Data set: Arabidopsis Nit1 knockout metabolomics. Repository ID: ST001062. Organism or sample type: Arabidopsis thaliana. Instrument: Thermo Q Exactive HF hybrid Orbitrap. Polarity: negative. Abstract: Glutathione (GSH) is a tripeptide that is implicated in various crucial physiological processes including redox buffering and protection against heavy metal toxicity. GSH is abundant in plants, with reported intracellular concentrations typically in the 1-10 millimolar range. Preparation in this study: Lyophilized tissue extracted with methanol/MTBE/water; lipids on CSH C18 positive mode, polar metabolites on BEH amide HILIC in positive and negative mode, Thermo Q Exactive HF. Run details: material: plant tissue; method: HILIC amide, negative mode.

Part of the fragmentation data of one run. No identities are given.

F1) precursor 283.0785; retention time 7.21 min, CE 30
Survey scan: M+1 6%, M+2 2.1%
m=61.9870 h=1000
m=216.1422 h=38

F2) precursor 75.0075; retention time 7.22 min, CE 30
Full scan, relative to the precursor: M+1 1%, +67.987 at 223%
m=72.9919 h=60
m=75.0075 h=1000

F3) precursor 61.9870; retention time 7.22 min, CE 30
m=61.9870 h=1000

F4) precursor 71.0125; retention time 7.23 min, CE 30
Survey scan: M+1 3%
m=68.7183 h=42
m=71.0125 h=1000

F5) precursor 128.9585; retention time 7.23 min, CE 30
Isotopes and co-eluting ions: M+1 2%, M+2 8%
m=57.0334 h=818
m=65.4852 h=486
m=67.0176 h=1000
m=74.5036 h=554
m=115.2236 h=555

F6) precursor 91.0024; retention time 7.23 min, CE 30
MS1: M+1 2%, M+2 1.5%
m=68.9319 h=1000
m=77.9836 h=926
m=78.0467 h=998

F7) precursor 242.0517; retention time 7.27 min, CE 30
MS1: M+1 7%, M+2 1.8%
m=61.9870 h=1000

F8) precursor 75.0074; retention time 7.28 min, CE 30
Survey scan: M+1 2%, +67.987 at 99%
m=56.9648 h=13
m=72.5552 h=14
m=72.9919 h=69
m=75.0075 h=1000

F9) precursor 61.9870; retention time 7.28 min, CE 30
m=61.9870 h=1000

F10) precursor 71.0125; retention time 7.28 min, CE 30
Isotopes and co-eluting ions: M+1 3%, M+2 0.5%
m=54.1895 h=20
m=66.4891 h=20
m=71.0126 h=1000

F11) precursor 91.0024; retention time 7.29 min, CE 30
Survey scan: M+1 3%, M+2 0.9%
m=50.0804 h=883
m=50.1139 h=891
m=57.1683 h=934
m=77.4913 h=1000

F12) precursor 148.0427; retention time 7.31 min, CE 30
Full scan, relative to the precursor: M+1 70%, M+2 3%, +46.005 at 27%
m=72.2339 h=724
m=108.1538 h=808
m=142.5392 h=1000
m=143.4735 h=802

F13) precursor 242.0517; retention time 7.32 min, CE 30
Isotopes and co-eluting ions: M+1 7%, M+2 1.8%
m=61.9870 h=1000

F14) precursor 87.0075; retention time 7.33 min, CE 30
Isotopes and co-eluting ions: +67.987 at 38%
m=50.4157 h=39
m=54.1472 h=41
m=65.4380 h=38
m=72.9918 h=48
m=80.5359 h=44
m=87.0076 h=1000

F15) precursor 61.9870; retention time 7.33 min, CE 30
m=61.9870 h=1000

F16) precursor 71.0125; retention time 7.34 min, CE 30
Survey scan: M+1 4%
m=51.8413 h=19
m=52.4678 h=14
m=53.0022 h=19
m=60.9647 h=15
m=69.0567 h=17
m=71.0126 h=1000

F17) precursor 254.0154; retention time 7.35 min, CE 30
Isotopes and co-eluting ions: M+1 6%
m=61.9870 h=1000

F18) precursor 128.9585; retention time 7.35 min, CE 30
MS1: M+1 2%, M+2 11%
m=57.0333 h=403
m=67.0176 h=1000
m=97.1304 h=160

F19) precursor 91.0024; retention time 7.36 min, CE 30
m=53.0334 h=971
m=73.2890 h=1000

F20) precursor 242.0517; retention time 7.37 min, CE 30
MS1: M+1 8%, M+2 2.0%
m=61.9870 h=1000

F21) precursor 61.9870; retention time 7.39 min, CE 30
m=61.9870 h=1000

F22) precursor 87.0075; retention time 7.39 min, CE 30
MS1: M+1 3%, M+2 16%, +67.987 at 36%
m=54.2834 h=35
m=64.3974 h=35
m=72.9918 h=73
m=81.4903 h=31
m=87.0076 h=1000

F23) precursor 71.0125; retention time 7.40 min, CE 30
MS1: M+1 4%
m=58.3057 h=24
m=61.0660 h=16
m=71.0126 h=1000

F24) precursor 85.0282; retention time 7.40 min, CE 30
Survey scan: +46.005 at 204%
m=55.0177 h=947
m=57.0334 h=574
m=85.0283 h=1000

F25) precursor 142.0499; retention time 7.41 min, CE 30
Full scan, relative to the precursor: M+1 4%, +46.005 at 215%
m=62.2170 h=30
m=78.6497 h=34
m=98.0238 h=38
m=142.0500 h=1000

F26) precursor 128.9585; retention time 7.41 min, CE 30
m=57.0333 h=679
m=67.0176 h=1000
m=71.0124 h=740

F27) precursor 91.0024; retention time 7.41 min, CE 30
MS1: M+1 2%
m=55.8716 h=876
m=88.4206 h=1000

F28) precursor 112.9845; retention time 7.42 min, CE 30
m=55.0177 h=87
m=57.0334 h=298
m=84.0206 h=122
m=85.0283 h=1000

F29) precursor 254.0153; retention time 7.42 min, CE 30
m=61.9870 h=1000

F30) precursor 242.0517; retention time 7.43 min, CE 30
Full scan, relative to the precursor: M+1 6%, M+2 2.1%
m=61.9870 h=1000

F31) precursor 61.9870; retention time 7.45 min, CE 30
m=61.9870 h=1000

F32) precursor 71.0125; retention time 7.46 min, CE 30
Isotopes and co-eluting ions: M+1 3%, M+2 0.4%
m=71.0125 h=1000

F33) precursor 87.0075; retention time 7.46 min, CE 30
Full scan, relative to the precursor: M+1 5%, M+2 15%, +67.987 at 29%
m=51.0713 h=33
m=59.0124 h=66
m=72.9921 h=56
m=87.0076 h=1000

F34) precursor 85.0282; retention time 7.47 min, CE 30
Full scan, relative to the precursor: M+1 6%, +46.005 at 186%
m=55.0176 h=1000
m=57.0334 h=740
m=85.0283 h=854

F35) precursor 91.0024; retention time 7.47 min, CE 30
m=50.6903 h=770
m=52.9846 h=945
m=68.3920 h=1000
m=81.3680 h=932

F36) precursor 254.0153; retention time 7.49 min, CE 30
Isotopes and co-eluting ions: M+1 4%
m=61.9870 h=1000

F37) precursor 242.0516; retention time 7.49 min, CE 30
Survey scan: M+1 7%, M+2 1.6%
m=61.9870 h=1000

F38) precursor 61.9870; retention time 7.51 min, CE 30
m=61.9870 h=1000

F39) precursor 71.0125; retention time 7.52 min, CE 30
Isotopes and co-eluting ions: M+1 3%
m=56.2270 h=24
m=71.0125 h=1000

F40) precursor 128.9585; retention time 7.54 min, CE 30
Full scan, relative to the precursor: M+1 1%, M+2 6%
m=57.0333 h=431
m=57.8808 h=245
m=67.0175 h=1000

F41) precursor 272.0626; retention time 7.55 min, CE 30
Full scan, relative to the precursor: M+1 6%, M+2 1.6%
m=61.9871 h=1000

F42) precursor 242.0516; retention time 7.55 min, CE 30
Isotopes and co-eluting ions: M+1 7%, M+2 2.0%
m=61.9871 h=1000
m=216.1831 h=27

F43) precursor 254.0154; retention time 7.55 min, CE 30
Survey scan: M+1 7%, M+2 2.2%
m=61.9870 h=1000

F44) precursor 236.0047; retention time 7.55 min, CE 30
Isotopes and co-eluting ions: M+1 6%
m=61.9870 h=1000
m=142.9971 h=107

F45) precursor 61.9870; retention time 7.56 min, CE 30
m=61.9870 h=1000

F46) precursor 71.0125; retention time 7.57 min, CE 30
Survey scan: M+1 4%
m=53.0021 h=45
m=54.6746 h=20
m=55.1182 h=24
m=71.0126 h=1000

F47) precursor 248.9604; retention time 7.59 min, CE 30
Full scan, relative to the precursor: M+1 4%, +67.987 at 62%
m=112.9845 h=1000

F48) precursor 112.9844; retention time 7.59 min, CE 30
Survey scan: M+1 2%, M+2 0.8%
m=54.1967 h=109
m=54.2102 h=107
m=57.0332 h=174
m=61.6135 h=107
m=69.8238 h=113
m=71.3643 h=106
m=85.0281 h=1000
m=87.3916 h=126
m=94.8526 h=107

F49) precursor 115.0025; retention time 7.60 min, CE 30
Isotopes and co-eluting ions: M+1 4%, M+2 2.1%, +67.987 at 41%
m=59.0126 h=207
m=71.0126 h=749
m=87.0074 h=1000
m=95.9724 h=48
m=115.0026 h=103

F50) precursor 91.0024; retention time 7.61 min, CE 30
m=51.9490 h=906
m=57.7438 h=875
m=60.7259 h=885
m=61.8232 h=796
m=69.4168 h=829
m=70.3406 h=851
m=77.3143 h=1000

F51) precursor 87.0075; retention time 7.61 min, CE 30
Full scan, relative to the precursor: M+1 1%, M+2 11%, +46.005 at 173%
m=50.9864 h=36
m=55.0221 h=30
m=59.0127 h=61
m=72.9919 h=74
m=76.0291 h=33
m=87.0076 h=1000

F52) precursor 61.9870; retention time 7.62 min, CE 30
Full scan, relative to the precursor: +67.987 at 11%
m=61.9870 h=1000

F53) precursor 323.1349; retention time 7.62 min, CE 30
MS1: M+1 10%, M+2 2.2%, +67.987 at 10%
m=59.0125 h=717
m=71.0125 h=410
m=85.0282 h=36
m=87.0075 h=21
m=89.0232 h=473
m=95.0126 h=20
m=101.0233 h=368
m=113.0233 h=203
m=119.0338 h=250
m=133.0130 h=27
m=143.0338 h=36
m=149.0448 h=25
m=179.0554 h=25
m=189.0186 h=21
m=263.0560 h=26
m=323.1348 h=1000

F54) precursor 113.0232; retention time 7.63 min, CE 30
m=57.0333 h=292
m=85.0282 h=1000
m=86.0019 h=80
m=113.0230 h=95

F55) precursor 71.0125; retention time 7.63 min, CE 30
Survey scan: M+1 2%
m=54.1807 h=24
m=71.0126 h=1000

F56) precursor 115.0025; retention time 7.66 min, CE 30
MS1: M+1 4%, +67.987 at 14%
m=59.0125 h=61
m=71.0126 h=752
m=87.0076 h=1000
m=89.0760 h=32
m=115.0026 h=126

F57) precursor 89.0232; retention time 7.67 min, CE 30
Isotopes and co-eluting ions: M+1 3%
m=59.0125 h=1000
m=63.3196 h=47
m=68.6560 h=47
m=71.0125 h=322
m=78.3346 h=47
m=89.0232 h=545

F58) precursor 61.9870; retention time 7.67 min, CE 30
m=61.9870 h=1000

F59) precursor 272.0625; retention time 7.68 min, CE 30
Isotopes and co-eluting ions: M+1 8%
m=61.9870 h=1000

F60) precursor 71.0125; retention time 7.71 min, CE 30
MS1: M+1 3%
m=58.4283 h=39
m=71.0126 h=1000

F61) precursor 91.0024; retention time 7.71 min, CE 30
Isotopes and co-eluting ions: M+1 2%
m=55.7815 h=958
m=57.4470 h=900
m=60.1140 h=790
m=60.6502 h=804
m=72.9919 h=1000
m=73.8110 h=936

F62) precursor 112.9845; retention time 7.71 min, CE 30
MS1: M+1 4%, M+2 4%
m=53.9718 h=87
m=57.0332 h=341
m=85.0283 h=1000

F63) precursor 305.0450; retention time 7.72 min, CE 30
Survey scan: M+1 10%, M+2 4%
m=74.0235 h=110
m=125.0349 h=111
m=133.0132 h=289
m=137.0713 h=51
m=140.0706 h=69
m=143.0456 h=59
m=152.0343 h=51
m=155.0817 h=142
m=160.0066 h=410
m=165.0662 h=234
m=181.0613 h=98
m=183.0771 h=80
m=191.0457 h=54
m=196.0250 h=56
m=209.0564 h=187
m=225.0515 h=568
m=227.0676 h=64
m=253.0468 h=1000
m=259.0395 h=144
m=271.0574 h=165
m=287.0348 h=85
m=305.0451 h=513
